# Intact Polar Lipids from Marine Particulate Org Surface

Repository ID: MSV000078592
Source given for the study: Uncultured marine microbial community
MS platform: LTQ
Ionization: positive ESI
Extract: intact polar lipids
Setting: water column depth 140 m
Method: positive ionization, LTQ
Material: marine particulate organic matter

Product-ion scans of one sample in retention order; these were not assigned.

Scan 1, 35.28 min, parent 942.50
LOW (below 10%): [335.130 397.242 441.201]
MID (10-30%): [291.195 926.395]
HIGH (above 30% of base peak): [925.286]

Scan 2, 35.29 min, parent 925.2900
MID (10-30%): [299.288 309.203 315.256 319.394 335.283 360.935 648.504 811.928]
HIGH (above 30% of base peak): [273.333 291.118 317.175 353.195 441.320 529.229 573.268 617.402 661.337 705.524 837.298 881.280 895.607 906.794]

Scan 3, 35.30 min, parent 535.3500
LOW (below 10%): [281.155 341.737 406.271 415.343 482.930 503.027 504.709 518.946]
MID (10-30%): [363.393 414.663 518.183]
HIGH (above 30% of base peak): [517.083 526.774]

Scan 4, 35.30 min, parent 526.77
LOW (below 10%): [317.662 397.317 406.775 419.077 436.306 474.431 482.793 518.386]
MID (10-30%): [177.049 199.184 243.048 265.247 319.733 341.677 357.242 363.751 503.268 504.894]
HIGH (above 30% of base peak): [221.104 406.142 414.755]

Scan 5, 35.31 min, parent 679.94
MID (10-30%): [435.205 453.426 486.915 498.598 516.396 517.286 519.478 582.566 588.844 618.948 623.831 632.419 643.323 644.706 648.188 649.237 670.112]
HIGH (above 30% of base peak): [627.038 660.731 661.437 662.543 663.323]

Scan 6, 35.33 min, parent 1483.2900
MID (10-30%): [1332.385 1380.777 1392.136 1444.666 1446.691 1447.441 1454.033]
HIGH (above 30% of base peak): [1350.299 1400.372 1404.398 1410.270 1421.099 1422.113 1428.188 1431.827 1436.797 1451.461 1455.766 1460.184 1463.249 1463.893 1464.734]

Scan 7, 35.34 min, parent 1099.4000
LOW (below 10%): [367.350 576.634 578.572 593.891 596.419 739.552 1081.519]
MID (10-30%): [594.592 756.843]
HIGH (above 30% of base peak): [313.273 339.335 577.545 595.308]

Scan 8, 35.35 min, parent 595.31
LOW (below 10%): [239.118 265.159 283.294]
MID (10-30%): [257.322]
HIGH (above 30% of base peak): [313.328 339.337 577.524]

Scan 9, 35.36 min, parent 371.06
LOW (below 10%): [174.959 195.094 239.280 309.080 329.057]
MID (10-30%): [221.077 265.094 353.169]
HIGH (above 30% of base peak): [133.033 177.063 283.162 327.168]

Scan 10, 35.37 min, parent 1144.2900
MID (10-30%): [648.682 761.770 803.064 850.426 868.091 1019.485 1082.846 1083.733 1098.532 1109.342]
HIGH (above 30% of base peak): [313.356 639.332 641.529 902.869 1042.408 1043.843 1101.315 1108.191 1124.390 1125.272 1126.419 1127.453]

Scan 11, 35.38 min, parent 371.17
LOW (below 10%): [116.922 268.931 283.092 327.116 329.996]
MID (10-30%): [133.052 177.046 295.030 310.947 353.005]
HIGH (above 30% of base peak): [195.009 328.929]

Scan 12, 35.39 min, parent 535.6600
LOW (below 10%): [341.678 363.428 385.785 503.023 518.131]
MID (10-30%): [281.084 414.896 517.153 518.958]
HIGH (above 30% of base peak): [526.895]

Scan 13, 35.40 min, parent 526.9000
LOW (below 10%): [198.968 269.202 295.297 385.350 397.059 504.815]
MID (10-30%): [177.036 221.164 243.050 265.105 287.308 309.104 313.078 341.942 353.301 357.045 362.159 363.670 406.886 482.890]
HIGH (above 30% of base peak): [406.216 414.736]

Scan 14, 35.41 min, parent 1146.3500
LOW (below 10%): [311.202 314.349 475.348 624.606 749.425 767.398 786.409 804.464 1021.192 1111.016]
MID (10-30%): [385.221 623.462 785.384 802.853 803.538]
HIGH (above 30% of base peak): [313.361 641.449 642.450]

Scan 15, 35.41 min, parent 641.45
LOW (below 10%): [199.034 213.151 227.228 239.258 241.217 251.221 265.286 283.192 294.248 314.351 386.222 624.664]
MID (10-30%): [385.336 623.559]
HIGH (above 30% of base peak): [293.159 311.289 313.277]

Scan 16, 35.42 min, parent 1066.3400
LOW (below 10%): [560.711 706.358 723.774 885.170 975.445 1029.120 1030.536 1039.330 1048.347]
MID (10-30%): [314.327 543.348 544.447 562.416 705.381 722.719 728.527 886.550 1046.692 1047.515]
HIGH (above 30% of base peak): [313.250 561.356 904.472]

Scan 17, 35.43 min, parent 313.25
LOW (below 10%): [111.048 159.094 165.057 187.166 237.224 240.297]
MID (10-30%): [89.099 94.936 97.097 123.055 258.304]
HIGH (above 30% of base peak): [109.045 239.117 257.147]

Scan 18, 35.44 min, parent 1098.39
LOW (below 10%): [314.366 338.250 367.353 486.900 594.221 737.404 739.548 754.525 755.355 1079.670]
MID (10-30%): [337.307 576.675 592.870 593.584 756.657]
HIGH (above 30% of base peak): [313.266 339.276 575.458 577.526 595.251]

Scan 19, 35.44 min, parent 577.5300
LOW (below 10%): [189.039 245.153 257.254 280.321 284.340 293.095 319.335 320.392 335.323 533.125 541.435]
MID (10-30%): [263.070 264.205 311.265 314.175 321.185]
HIGH (above 30% of base peak): [239.132 265.244 313.269]

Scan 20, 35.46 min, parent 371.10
LOW (below 10%): [177.038 268.841 295.016]
MID (10-30%): [133.061 195.052 310.933 353.039]
HIGH (above 30% of base peak): [328.986]

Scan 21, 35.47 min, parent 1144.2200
MID (10-30%): [530.317 785.358 841.485 867.693 868.330 886.648 904.702 916.194 1071.452 1099.646 1122.138]
HIGH (above 30% of base peak): [313.305 641.526 927.431 1043.599 1058.256 1085.500 1100.801 1107.935 1109.206 1125.452 1127.006]

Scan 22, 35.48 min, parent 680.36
LOW (below 10%): [423.176 453.261 463.491 516.783 519.293 548.521 562.539 566.941 605.456 620.626 623.298 635.451 647.148]
MID (10-30%): [487.018 596.858 619.203 644.492 648.192 661.255 662.366]
HIGH (above 30% of base peak): [626.922 663.344]

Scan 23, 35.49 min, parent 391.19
LOW (below 10%): [112.994 373.182]
MID (10-30%): [166.986 372.005]
HIGH (above 30% of base peak): [148.990 279.026]

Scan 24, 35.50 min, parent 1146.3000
LOW (below 10%): [311.198 314.310 475.250 624.494 767.384 786.525 802.241 1111.103]
MID (10-30%): [385.263 623.488 642.487 785.384 803.261]
HIGH (above 30% of base peak): [313.229 641.462]

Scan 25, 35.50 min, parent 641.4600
LOW (below 10%): [196.975 209.074 213.201 223.202 227.194 237.178 257.182 269.265 283.197 312.199 329.263 367.356 624.648]
MID (10-30%): [623.480]
HIGH (above 30% of base peak): [293.213 311.246 313.292 385.348]

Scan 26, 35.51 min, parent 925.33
MID (10-30%): [289.300 866.128 897.789]
HIGH (above 30% of base peak): [291.234 299.066 319.103 335.096 343.115 353.354 397.253 469.378 485.427 529.128 573.306 618.544 764.264 799.441 818.957 822.273 828.663 837.445 881.230]

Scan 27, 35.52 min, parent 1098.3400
LOW (below 10%): [338.202 486.892 738.367 739.427 755.434 756.419 916.960 1079.364]
MID (10-30%): [314.359 576.486 737.412 754.716]
HIGH (above 30% of base peak): [313.236 337.197 339.336 575.521 577.486 593.168 595.075]

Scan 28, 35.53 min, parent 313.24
LOW (below 10%): [106.967 125.169 165.137]
MID (10-30%): [96.959 109.040 123.052 137.030 150.991 239.213 258.221]
HIGH (above 30% of base peak): [94.921 257.184]

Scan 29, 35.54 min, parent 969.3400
MID (10-30%): [289.272 323.261 333.316 334.982 475.411 485.102 557.203 617.381 643.069 705.311 777.422 793.429 837.475 907.031 909.447 925.224 950.001]
HIGH (above 30% of base peak): [278.857 291.220 353.235 441.331 881.374]

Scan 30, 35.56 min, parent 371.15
LOW (below 10%): [195.202]
MID (10-30%): [221.095 265.042 283.177 309.262 353.164]
HIGH (above 30% of base peak): [133.116 177.103 327.197]

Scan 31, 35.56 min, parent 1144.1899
MID (10-30%): [324.868 385.346 475.409 486.784 639.573 785.692 820.904 835.452 841.501 919.574 981.387 1009.470 1097.148 1098.513 1107.160 1112.454 1124.517 1126.897]
HIGH (above 30% of base peak): [313.322 623.506 641.524 1125.407]

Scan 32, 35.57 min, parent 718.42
LOW (below 10%): [207.951 301.166 343.044 471.185 560.629 631.032 663.708 682.350 686.246 701.259]
MID (10-30%): [474.460 510.775 570.306 578.674 589.208 605.643 664.531 699.233 700.377]
HIGH (above 30% of base peak): [519.629 569.610 614.536]

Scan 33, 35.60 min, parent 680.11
LOW (below 10%): [428.309 435.255 452.474 506.561 529.885 548.411 566.833 582.127 622.568 623.500 648.036 649.130 654.260 664.266 664.888]
MID (10-30%): [486.782 644.731 660.666]
HIGH (above 30% of base peak): [626.987 661.447 662.688 663.381]

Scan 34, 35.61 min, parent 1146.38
LOW (below 10%): [311.208 314.315 475.267 624.631 767.364 804.427 964.939]
MID (10-30%): [385.265 623.473 785.392 786.506 802.672 803.444]
HIGH (above 30% of base peak): [313.301 641.456 642.541]

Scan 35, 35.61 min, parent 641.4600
LOW (below 10%): [199.135 209.163 211.036 213.152 223.260 251.208 269.197 294.182 314.256 329.264 386.239]
MID (10-30%): [227.084 283.258]
HIGH (above 30% of base peak): [293.223 311.305 313.263 385.312 623.493]

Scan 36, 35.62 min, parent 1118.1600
MID (10-30%): [509.279 525.295 759.443 807.366 836.639 861.404 863.328 1072.647 1081.239 1085.479 1098.337 1101.447]
HIGH (above 30% of base peak): [313.235 597.423 615.252 776.851 837.437 838.383 841.410 842.394 1099.326 1100.362]

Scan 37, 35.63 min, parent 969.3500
MID (10-30%): [283.199 319.078 335.133 353.179 441.232 557.316 749.378 793.554 799.958 923.072 950.071]
HIGH (above 30% of base peak): [289.360 291.185 379.111 387.332 485.189 643.314 705.392 837.285 881.260 925.566 953.464]

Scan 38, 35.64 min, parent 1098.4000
LOW (below 10%): [324.917 486.879 738.603 755.949 916.399]
MID (10-30%): [314.384 338.348 339.301 577.555 594.503 595.450 737.425 754.953]
HIGH (above 30% of base peak): [313.275 337.257 575.452 576.473 592.802 593.535]

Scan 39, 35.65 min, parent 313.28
LOW (below 10%): [88.982 151.172 221.133 258.063]
MID (10-30%): [97.000 123.075 137.067 239.075]
HIGH (above 30% of base peak): [95.017 109.036 257.254]

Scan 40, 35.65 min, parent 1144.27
LOW (below 10%): [767.409 802.887 841.523 862.229 948.907 964.255 1098.423 1099.224 1100.401 1108.415 1109.282 1127.335 1142.751]
MID (10-30%): [311.351 385.357 785.471 1107.497 1124.491 1125.350]
HIGH (above 30% of base peak): [313.211 623.468 641.472]

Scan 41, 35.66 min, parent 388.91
MID (10-30%): [195.004]
HIGH (above 30% of base peak): [371.018 372.228]

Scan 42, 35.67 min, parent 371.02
LOW (below 10%): [205.175 223.170 238.965 279.117 286.976 308.892 328.955]
MID (10-30%): [221.000 265.017 353.130]
HIGH (above 30% of base peak): [133.050 177.034 283.071 327.253]

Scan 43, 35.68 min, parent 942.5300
LOW (below 10%): [335.164 353.072]
MID (10-30%): [291.251]
HIGH (above 30% of base peak): [925.267 926.362]

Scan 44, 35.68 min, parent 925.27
MID (10-30%): [397.078 491.507 513.490 515.349 557.490 572.956 689.482 733.620 749.217 793.066]
HIGH (above 30% of base peak): [279.171 291.207 317.278 335.098 353.077 431.396 529.097 627.896 661.255 705.397 837.238 881.270]

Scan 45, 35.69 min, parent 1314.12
MID (10-30%): [1017.700 1252.602 1292.683]
HIGH (above 30% of base peak): [453.211 1017.049 1084.303 1126.268 1148.261 1173.842 1223.399 1239.090 1256.935 1265.242 1268.989 1270.410 1276.061 1277.317 1278.353 1280.155 1294.398 1295.164 1296.265]

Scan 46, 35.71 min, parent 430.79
MID (10-30%): [121.005 211.075 235.004 253.039 286.985 288.169 296.923 309.024 315.362 409.328]
HIGH (above 30% of base peak): [133.003 164.954 177.051 199.106 209.129 221.124 243.048 264.906 353.102 386.730 408.653 422.098]

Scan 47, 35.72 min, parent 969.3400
MID (10-30%): [317.333 387.022 397.132 423.021 440.763 485.285 513.071 573.028 601.523 643.387 689.348 749.593 760.490 900.144 907.365 950.234]
HIGH (above 30% of base peak): [291.302 309.188 335.002 353.156 881.213 925.478]

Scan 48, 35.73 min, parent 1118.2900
LOW (below 10%): [553.446 631.176 929.430 1060.587 1087.891]
MID (10-30%): [454.149 529.358 809.362 839.478 1027.372 1074.472 1086.986 1098.867 1100.446]
HIGH (above 30% of base peak): [807.395 837.295 841.237 842.267 843.322 861.401 1099.494 1101.467]

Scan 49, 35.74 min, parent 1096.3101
LOW (below 10%): [324.972 335.211 486.892 735.502 736.704 754.357 755.042 1077.561 1078.606]
MID (10-30%): [573.497 574.436 737.419]
HIGH (above 30% of base peak): [313.260 337.246 575.436 591.319 592.613 593.416]

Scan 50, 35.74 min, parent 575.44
LOW (below 10%): [173.075 175.038 176.935 187.129 199.213 239.245 243.147 301.324 373.214 387.364 500.270 501.396 518.584]
MID (10-30%): [314.362 317.265 335.387]
HIGH (above 30% of base peak): [245.252 263.293 313.278 319.301]

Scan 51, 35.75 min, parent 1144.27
MID (10-30%): [313.286 488.475 557.234 639.582 641.577 841.370 868.589 886.245 945.039 956.219 978.255 1053.499 1054.253 1108.500 1110.649 1116.290 1117.187 1126.591 1127.252]
HIGH (above 30% of base peak): [1043.769 1124.633 1125.780]

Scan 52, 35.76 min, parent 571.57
LOW (below 10%): [177.057 221.142 317.359 333.866 341.167 356.336 378.221 385.144 399.692 428.999 519.045 540.969 554.959]
MID (10-30%): [251.731 428.137 437.405 554.249]
HIGH (above 30% of base peak): [436.686 562.810]

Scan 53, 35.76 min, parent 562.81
LOW (below 10%): [341.182 377.666 384.339 444.233 464.380 473.126 503.348 507.937]
MID (10-30%): [199.116 243.158 265.174 273.736 385.260 414.723 443.382 518.872 520.246 547.229]
HIGH (above 30% of base peak): [177.123 221.131 428.173 436.781]

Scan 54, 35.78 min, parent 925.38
MID (10-30%): [299.215 307.120 309.306 317.096 332.834 353.131 361.297 366.956 397.285 430.989 485.226 557.136 573.283 749.344 908.189]
HIGH (above 30% of base peak): [291.213 335.262 529.191 598.804 617.180 837.267 881.211]

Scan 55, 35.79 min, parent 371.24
LOW (below 10%): [175.181 178.060 209.153 212.194 239.124 263.148 286.794 295.126 306.893 313.023 328.299 328.987 343.400]
MID (10-30%): [220.982 264.865]
HIGH (above 30% of base peak): [132.997 177.105 283.254 327.225 353.220]

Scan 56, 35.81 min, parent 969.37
MID (10-30%): [843.334]
HIGH (above 30% of base peak): [279.230 291.069 305.360 335.180 341.875 343.134 397.315 431.280 485.090 512.881 513.692 529.100 557.359 601.197 617.181 652.811 661.231 705.372 806.464 881.354 925.450]

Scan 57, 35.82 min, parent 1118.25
MID (10-30%): [311.168 447.379 455.137 547.521 595.552 614.449 615.523 757.362 758.454 775.354 838.605 841.446 842.373 980.005 1073.420 1081.471 1101.399]
HIGH (above 30% of base peak): [613.464 837.351 840.597 1099.388 1100.245]

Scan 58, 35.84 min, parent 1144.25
MID (10-30%): [313.271 499.367 512.454 619.398 623.381 785.476 959.398 974.260 997.640 1042.721 1098.642 1101.325 1111.699 1113.432 1117.625 1121.129 1127.517]
HIGH (above 30% of base peak): [641.459 840.441 1083.445 1125.407 1126.588]

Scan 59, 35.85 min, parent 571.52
LOW (below 10%): [177.115 221.003 242.993 265.053 333.730 341.180 385.233 427.919 443.485 518.908 540.726 541.443 553.372 563.421]
MID (10-30%): [355.817 377.707 399.821 554.434]
HIGH (above 30% of base peak): [436.862 562.819]

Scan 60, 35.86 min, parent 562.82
LOW (below 10%): [155.068 199.002 243.228 265.047 295.036 309.012 353.075 377.828 518.817 520.409 540.920]
MID (10-30%): [176.956 221.171 340.908 355.670 385.184]
HIGH (above 30% of base peak): [428.320 436.747]

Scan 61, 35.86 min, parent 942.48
LOW (below 10%): [881.293]
MID (10-30%): [291.246]
HIGH (above 30% of base peak): [925.329 926.342]

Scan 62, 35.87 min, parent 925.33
MID (10-30%): [265.236 289.118 305.070 309.288 351.383 352.953 397.398 441.195 573.383 601.250 617.236 661.314 687.486 705.402 837.355]
HIGH (above 30% of base peak): [291.265 335.140 485.250 529.230 799.486 881.248 917.502]

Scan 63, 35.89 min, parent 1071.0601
LOW (below 10%): [285.210 711.373 1052.424]
MID (10-30%): [311.228 313.264 566.404 728.613]
HIGH (above 30% of base peak): [339.280 549.527 567.156]
